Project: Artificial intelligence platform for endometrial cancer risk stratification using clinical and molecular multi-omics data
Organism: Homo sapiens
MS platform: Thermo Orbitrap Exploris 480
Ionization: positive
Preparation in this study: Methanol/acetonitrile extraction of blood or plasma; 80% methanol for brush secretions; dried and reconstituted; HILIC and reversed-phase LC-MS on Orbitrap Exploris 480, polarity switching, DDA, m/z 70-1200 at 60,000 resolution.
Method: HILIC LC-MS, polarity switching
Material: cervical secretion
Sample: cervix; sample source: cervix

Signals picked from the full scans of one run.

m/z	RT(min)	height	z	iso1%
447.293	0.61	6.9e6	-	-
327.201	0.61	6.1e6	-	-
554.463	0.61	4.7e6	-	-
367.269	0.62	1.0e8	1	22
512.416	0.62	5.5e7	1	30
384.295	0.62	4.4e7	1	20
389.251	0.62	3.0e7	1	15
314.269	0.62	1.9e7	1	23
337.274	0.62	1.8e7	1	19
276.232	0.62	1.1e7	1	19
339.289	0.62	8.6e6	1	22
498.400	0.62	8.4e6	-	-
405.224	0.62	5.8e6	-	-
166.086	0.62	5.7e6	-	-
241.191	0.62	5.6e6	-	-
612.504	0.62	5.3e6	-	-
495.390	0.62	5.3e6	-	-
259.206	0.62	5.1e6	1	28
334.235	0.62	4.6e6	-	-
355.296	0.62	4.6e6	-	-
309.227	0.63	1.7e8	1	13
251.186	0.63	9.9e7	1	13
570.457	0.63	5.9e7	1	28
273.168	0.63	5.3e7	1	14
331.209	0.63	5.2e7	1	19
584.473	0.63	3.4e7	1	32
117.091	0.63	2.7e7	-	-
590.426	0.63	2.5e7	1	41
435.394	0.63	1.8e7	1	35
175.133	0.63	1.8e7	-	-
456.353	0.63	1.6e7	-	-
484.384	0.63	1.3e7	-	-
170.118	0.63	1.2e7	-	-
233.175	0.63	9.4e6	-	-
347.183	0.63	9.2e6	-	-
684.562	0.63	8.8e6	1	38
489.366	0.63	6.4e6	1	30
289.141	0.63	6.1e6	-	-
293.212	0.63	6.0e6	1	18
326.254	0.63	5.6e6	-	-
354.285	0.63	5.5e6	-	-
142.123	0.63	5.3e6	-	-
556.442	0.64	6.0e7	1	34
202.086	0.64	2.1e7	-	-
542.426	0.64	9.7e6	1	24
437.374	0.64	8.5e6	-	-
160.076	0.64	5.4e6	-	-
219.113	0.64	5.4e6	-	-
287.215	0.64	4.7e6	-	-
614.483	0.65	4.4e7	1	38
634.452	0.65	3.2e7	1	37
628.499	0.65	3.0e7	1	38
528.411	0.65	1.3e7	1	28
728.588	0.65	1.1e7	-	-
600.468	0.66	5.6e7	1	37
316.321	0.66	4.4e7	1	19
292.227	0.66	2.1e7	1	20
449.373	0.66	1.8e7	1	26
500.379	0.66	1.7e7	1	29
187.144	0.66	1.4e7	-	-
275.201	0.66	1.3e7	1	20
483.379	0.66	1.2e7	-	-
133.065	0.66	1.1e7	1	11
253.253	0.66	6.0e6	-	-
239.198	0.66	5.5e6	-	-
536.452	0.66	5.4e6	1	45
700.557	0.66	5.1e6	-	-
453.188	0.66	4.8e6	1	26
288.290	0.67	1.4e8	1	18
298.274	0.67	7.4e7	1	21
297.133	0.67	3.1e7	1	16
672.525	0.67	2.7e7	1	35
156.138	0.67	2.5e7	1	9
338.266	0.67	1.5e7	-	-
316.285	0.67	1.4e7	1	18
310.239	0.67	1.3e7	1	20
772.614	0.67	1.1e7	1	50
431.206	0.67	9.7e6	1	28
281.248	0.67	8.2e6	-	-
586.452	0.67	6.8e6	-	-
520.327	0.67	6.4e6	1	50
279.123	0.67	5.6e6	-	-
435.358	0.67	5.6e6	1	29
469.162	0.67	5.5e6	-	-
172.133	0.67	5.1e6	-	-
476.264	0.67	5.0e6	-	-
299.259	0.67	4.5e6	-	-
644.494	0.69	4.8e7	1	35
307.238	0.69	4.2e7	1	19
658.510	0.69	3.1e7	1	33
678.478	0.69	2.9e7	1	41
168.102	0.69	2.2e7	-	-
215.125	0.69	1.6e7	-	-
336.251	0.69	1.5e7	1	19
544.405	0.69	1.5e7	1	31
177.102	0.69	1.1e7	-	-
572.437	0.69	1.1e7	1	38
328.248	0.69	7.9e6	1	13
193.143	0.69	6.1e6	-	-
169.134	0.69	4.6e6	-	-
